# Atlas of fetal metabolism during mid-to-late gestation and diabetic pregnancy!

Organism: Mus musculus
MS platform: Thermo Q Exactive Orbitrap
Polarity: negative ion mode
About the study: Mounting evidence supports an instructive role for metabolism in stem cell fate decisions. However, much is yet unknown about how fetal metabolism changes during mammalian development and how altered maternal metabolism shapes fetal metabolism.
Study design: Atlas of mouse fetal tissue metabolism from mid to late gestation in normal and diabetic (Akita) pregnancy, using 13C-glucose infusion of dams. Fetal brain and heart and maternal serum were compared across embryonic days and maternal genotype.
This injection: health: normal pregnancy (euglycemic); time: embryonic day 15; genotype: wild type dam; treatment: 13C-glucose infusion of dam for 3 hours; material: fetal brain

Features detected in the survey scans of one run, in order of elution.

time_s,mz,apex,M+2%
19,183.0262,5.2e4,-
23,182.9905,1.0e5,-
26,183.0308,6.3e4,-
36,182.9960,2.4e4,-
40,166.0646,1.3e4,-
47,166.1110,2.9e4,-
50,167.0526,2.0e4,-
50,184.9688,1.7e4,-
50,143.9142,1.3e4,-
53,182.9562,7.7e4,-
67,182.9874,6.9e4,-
67,154.9459,2.1e4,-
70,183.0306,6.9e4,-
70,182.9961,3.3e4,-
74,182.9356,8.8e4,-
74,166.0294,2.9e4,-
74,232.9238,1.9e4,-
80,166.0775,2.5e4,-
83,832.5110,2.0e5,-
83,865.5008,1.5e5,-
83,184.9884,3.4e4,-
86,864.5376,2.2e5,-
86,486.1730,2.2e5,-
86,772.5272,2.0e5,-
86,485.3832,1.8e5,-
86,806.4958,1.7e5,-
86,182.9376,1.3e5,-
86,91.1753,1.2e5,-
86,367.3573,1.1e5,-
86,564.3426,6.6e4,-
89,88.0613,2.4e5,-
89,788.5154,2.3e5,-
89,894.5838,2.2e5,-
89,121.5719,9.8e4,-
89,93.6187,9.6e4,-
89,90.9515,9.5e4,-
89,890.5525,9.3e4,-
89,483.2618,8.6e4,-
89,136.8214,8.4e4,-
89,806.5535,7.9e4,-
89,88.1714,5.2e4,-
92,255.2461,2.4e5,-
92,326.2690,2.2e5,-
92,547.6175,2.0e5,-
92,722.5116,1.8e5,-
92,329.2481,1.6e5,-
92,313.0779,1.6e5,-
92,307.2639,1.4e5,-
92,739.4952,1.3e5,-
92,182.8963,1.3e5,-
92,421.2251,1.2e5,-
92,182.9902,1.1e5,-
92,428.2074,1.1e5,-
92,637.3055,1.1e5,-
92,309.1734,1.0e5,-
92,555.2715,1.0e5,-
92,547.2255,1.0e5,-
92,774.5412,9.7e4,-
92,760.4878,9.4e4,-
92,344.2801,8.1e4,-
92,255.2869,7.8e4,-
92,91.2871,7.3e4,-
92,371.2797,7.0e4,-
92,87.8372,6.9e4,-
92,357.2797,6.4e4,-
95,298.2379,2.4e5,-
95,310.3110,2.3e5,-
95,311.2949,2.1e5,-
95,412.1880,2.1e5,-
95,400.3055,1.8e5,-
95,485.1384,1.7e5,-
95,267.0917,1.7e5,-
95,341.2799,1.7e5,-
95,270.2070,1.5e5,-
95,278.3002,1.5e5,-
95,293.1774,1.4e5,-
95,321.1731,1.3e5,-
95,225.1852,1.2e5,-
95,322.2382,1.1e5,-
95,70.8159,1.0e5,-
95,326.1462,9.6e4,-
95,84.9466,7.6e4,-
95,283.1981,6.5e4,-
98,271.2271,2.4e5,-
98,281.2170,2.3e5,-
98,135.0434,2.1e5,-
98,336.3265,2.0e5,-
98,299.2584,1.9e5,-
98,358.2413,1.7e5,-
98,269.1391,1.6e5,-
98,485.4132,1.6e5,-
98,343.2488,1.4e5,-
98,403.1882,1.4e5,-
98,91.1760,1.3e5,-
98,283.1415,1.2e5,-
98,524.2976,1.1e5,-
98,88.1728,1.0e5,-
98,241.1802,1.0e5,-
98,258.1527,9.7e4,-
98,279.2438,9.1e4,-
98,356.2799,8.5e4,-
98,70.3168,6.2e4,-
98,223.0273,5.1e4,-
101,599.3192,2.2e5,-
101,265.1076,1.7e5,-
101,848.5948,1.3e5,-
101,253.1441,1.3e5,-
101,311.2222,1.1e5,-
101,210.1490,1.1e5,-
101,838.5225,9.7e4,-
101,324.2175,9.6e4,-
101,267.1150,9.4e4,-
101,421.1543,7.8e4,-
104,198.1852,2.3e5,-
104,478.2924,2.1e5,-
104,280.3265,1.8e5,-
104,486.3422,1.5e5,-
104,306.2065,1.4e5,-
104,313.2377,1.4e5,-
104,155.1064,1.2e5,-
104,91.2426,9.1e4,-
104,604.3243,8.3e4,-
104,290.2117,6.9e4,-
107,270.1160,1.9e5,-
107,460.3269,1.8e5,-
107,299.2219,1.7e5,-
107,436.2822,1.5e5,-
107,149.1064,1.3e5,-
107,255.3444,1.0e5,-
107,330.2641,8.6e4,-
107,800.5583,7.1e4,-
107,450.2621,7.1e4,-
107,458.3110,6.6e4,-
107,259.1547,6.5e4,-
107,305.2227,6.4e4,-
110,170.1174,2.5e5,-
110,554.3077,1.9e5,-
110,409.2349,1.2e5,-
110,187.1328,1.1e5,-
110,141.0907,1.1e5,-
110,580.3246,1.1e5,-
110,184.1332,8.7e4,-
110,257.1388,7.8e4,-
110,462.2987,7.7e4,-
110,241.1438,7.3e4,-
110,227.1281,6.4e4,-
112,514.2830,1.5e5,-
112,528.2918,1.2e5,-
112,185.1172,8.7e4,-
112,344.2432,6.1e4,-
115,173.1172,1.7e5,-
115,187.0059,1.5e5,-
115,171.1014,1.5e5,-
115,246.0798,1.4e5,-
115,292.1223,1.2e5,-
115,186.1489,1.2e5,-
115,405.2637,1.2e5,-
115,182.9907,1.0e5,-
115,415.1391,8.4e4,-
115,903.4601,8.4e4,-
118,200.1282,2.2e5,-
118,157.0856,2.2e5,-
118,183.1014,2.0e5,-
118,172.1331,1.9e5,-
118,164.9768,1.6e5,-
118,189.1121,1.6e5,-
118,243.1595,1.4e5,-
118,127.0750,1.0e5,-
118,218.0482,9.6e4,-
118,187.0964,9.5e4,-
118,201.1121,9.3e4,-
118,169.0858,9.2e4,-
118,205.1073,8.7e4,-
118,185.0806,8.3e4,-
118,185.0267,7.2e4,-
118,197.0808,7.0e4,-
118,163.0154,6.8e4,-
118,213.0761,6.6e4,-
118,215.0915,5.8e4,-
118,243.1231,5.6e4,-
118,241.1072,4.7e4,-
118,103.0022,3.2e4,-
121,199.0060,2.1e5,-
121,248.0956,8.8e4,-
121,226.1078,5.7e4,-
124,165.0545,2.1e5,-
124,192.0655,2.0e5,-
124,113.0230,5.8e4,-
124,215.1391,4.5e4,-
124,273.0911,2.9e4,-
127,145.0493,1.0e5,-
127,151.0387,2.6e4,-
127,144.1016,2.4e4,-
127,203.0916,2.2e4,-
130,191.1017,1.6e5,-
130,665.3000,1.4e5,-
130,242.0064,9.2e4,-
130,206.0213,5.9e4,-
130,264.0906,5.7e4,-
130,201.0758,4.2e4,-
130,214.9871,3.7e4,-
130,103.0750,3.0e4,-
130,105.0543,2.9e4,-
133,91.0206,2.1e5,-
133,150.0029,9.2e4,-
133,249.0873,3.9e4,-
133,349.1160,2.3e4,-
133,149.0194,2.2e4,-
133,78.9573,2.0e4,-
133,271.0753,1.7e4,-
137,186.1123,1.9e5,-
137,158.0809,9.7e4,-
137,178.0497,5.7e4,-
137,171.1126,4.8e4,-
137,118.0495,4.6e4,-
137,201.1235,2.2e4,-
140,296.0815,2.1e5,-
140,182.9546,8.6e4,-
140,184.9668,4.9e4,-
140,200.0378,3.8e4,-
140,184.9512,2.8e4,-
140,271.0942,1.9e4,-
143,121.0631,2.4e5,-
143,121.0231,1.4e5,-
143,149.0264,6.5e4,-
143,139.0057,3.3e4,-
143,380.0636,1.5e4,-
146,127.0499,5.6e4,-
146,77.0380,4.8e4,-
146,275.1030,4.6e4,-
146,93.0331,3.3e4,-
146,188.0338,2.2e4,-
146,231.0867,1.4e4,-
149,241.0822,2.2e5,-
149,120.9938,2.0e5,-
149,121.0120,1.6e5,-
149,121.0326,1.4e5,-
149,188.9852,1.1e5,-
149,121.0317,1.1e5,-
149,361.0451,6.5e4,-
149,121.0099,5.5e4,-
149,121.0365,5.1e4,-
149,727.3715,4.0e4,-
149,411.1878,3.4e4,-
149,121.0353,3.1e4,-
149,184.8953,2.6e4,-
149,182.9797,2.1e4,-
149,254.6972,2.0e4,-
149,279.0561,1.8e4,-
149,133.0857,1.6e4,-
149,278.1135,1.5e4,-
152,121.0127,2.2e5,-
152,176.0375,1.6e5,-
152,304.0779,7.3e4,-
152,121.0464,7.1e4,-
152,126.0375,6.1e4,-
152,277.0591,4.3e4,-
152,257.0772,3.9e4,-
152,182.9962,3.2e4,-
152,132.9280,2.2e4,-
152,99.0437,2.2e4,-
152,136.9900,1.6e4,-
152,94.9917,1.5e4,-
156,121.0389,2.0e5,-
156,183.0280,1.2e5,-
156,182.9885,1.0e5,-
156,450.1540,9.3e4,-
156,123.9007,4.9e4,-
156,121.0203,3.7e4,-
156,184.9308,3.1e4,-
156,166.1097,3.0e4,-
156,131.0335,2.8e4,-
156,166.0290,2.7e4,-
156,132.8664,2.5e4,-
156,388.0829,1.7e4,-
156,127.0387,1.7e4,-
156,107.9328,1.7e4,-
156,479.2134,1.4e4,-
156,307.1657,1.3e4,-
159,116.9271,9.4e4,-
159,130.9298,5.3e4,-
159,105.9345,4.0e4,-
159,240.1427,1.8e4,-
159,285.0722,1.7e4,-
162,120.9917,1.5e5,-
162,151.0499,1.3e5,-
162,237.0906,1.1e5,-
162,174.0219,5.4e4,-
162,184.9873,4.0e4,-
162,182.9294,3.6e4,-
162,166.0764,3.5e4,-
162,114.9349,3.1e4,-
162,210.0068,2.6e4,-
162,125.8988,1.7e4,-
162,116.9330,1.6e4,-
162,266.0100,1.6e4,-
162,179.0372,1.3e4,-
165,194.0117,1.9e5,-
165,242.9821,7.4e4,-
165,146.0268,5.9e4,-
165,144.0652,5.4e4,-
165,222.0431,3.6e4,-
165,174.0761,3.3e4,-
165,166.0218,2.5e4,-
165,161.0807,1.6e4,-
165,233.1023,1.6e4,-
168,121.0440,1.2e5,-
168,419.1518,3.2e4,-
168,292.0467,3.2e4,-
168,272.0181,2.8e4,-
168,126.0547,2.7e4,-
168,231.1342,2.6e4,-
168,355.0969,2.4e4,-
168,211.0366,2.2e4,-
168,199.0171,2.1e4,-
168,166.0604,2.0e4,-
168,138.9861,1.9e4,-
168,138.9402,1.9e4,-
168,270.0648,1.6e4,-
168,397.1072,1.5e4,-
168,276.0542,1.4e4,-
171,87.0437,2.5e5,4
171,144.0111,2.4e5,4
171,100.0212,1.9e5,-
171,206.0457,1.3e5,-
171,113.0342,1.3e5,-
171,121.0643,1.2e5,-
171,122.9661,7.4e4,-
171,232.1182,5.4e4,-
171,248.0568,3.5e4,-
171,191.0814,2.7e4,-
171,343.0626,2.5e4,-
171,215.0464,2.4e4,-
171,165.9982,2.2e4,-
171,312.0105,2.2e4,-
171,392.0310,1.5e4,-
171,208.9337,1.3e4,-
175,192.0325,2.2e5,6
175,250.0360,1.2e5,-
175,177.0216,1.0e5,-
175,382.0292,8.5e4,-
175,195.0426,6.3e4,-
175,184.9668,5.5e4,-
175,188.9383,4.3e4,-
175,377.1413,4.0e4,-
175,290.0286,3.1e4,-
175,137.0342,3.0e4,-
175,140.9767,2.8e4,-
175,232.9239,2.8e4,-
175,151.0058,2.5e4,-
175,229.1437,2.4e4,-
175,204.9123,2.2e4,-
175,138.0547,2.2e4,-
175,230.1388,2.1e4,-
175,156.9419,1.9e4,-
175,174.9534,1.8e4,-
175,228.9310,1.7e4,-
175,284.0882,1.6e4,-
175,421.1675,1.5e4,-
178,298.9128,4.8e4,-
178,154.9459,3.4e4,-
178,93.0163,2.8e4,-
178,173.9564,2.6e4,-
178,119.0700,2.6e4,-
178,187.1075,2.2e4,-
178,235.9526,2.1e4,-
178,255.0472,1.6e4,-
181,255.0881,5.1e4,-
181,436.1382,4.9e4,-
181,290.0624,4.7e4,-
181,116.9581,4.6e4,-
181,217.1184,4.3e4,-
181,281.0886,4.2e4,-
181,114.0546,3.0e4,-
181,445.0773,2.3e4,-
181,335.9874,2.1e4,-
181,160.0965,2.1e4,-
181,263.0434,2.0e4,-
181,160.9480,1.7e4,-
181,320.8946,1.7e4,-
181,206.9489,1.6e4,-
181,397.1721,1.5e4,-
181,288.0574,1.4e4,-
184,227.0664,9.8e4,-
184,164.0285,8.5e4,-
184,133.9904,5.5e4,-
184,390.9682,2.4e4,-
184,152.0451,1.8e4,-
184,470.0077,1.8e4,-
184,410.0412,1.8e4,-
184,134.9717,1.7e4,-
184,390.0968,1.6e4,-
184,167.0450,1.6e4,-
187,184.9668,5.3e4,-
187,197.9623,3.8e4,-
187,220.9352,3.4e4,-
187,164.0177,2.5e4,-
187,292.1397,2.2e4,-
187,94.9689,2.0e4,-
187,186.1490,1.8e4,-
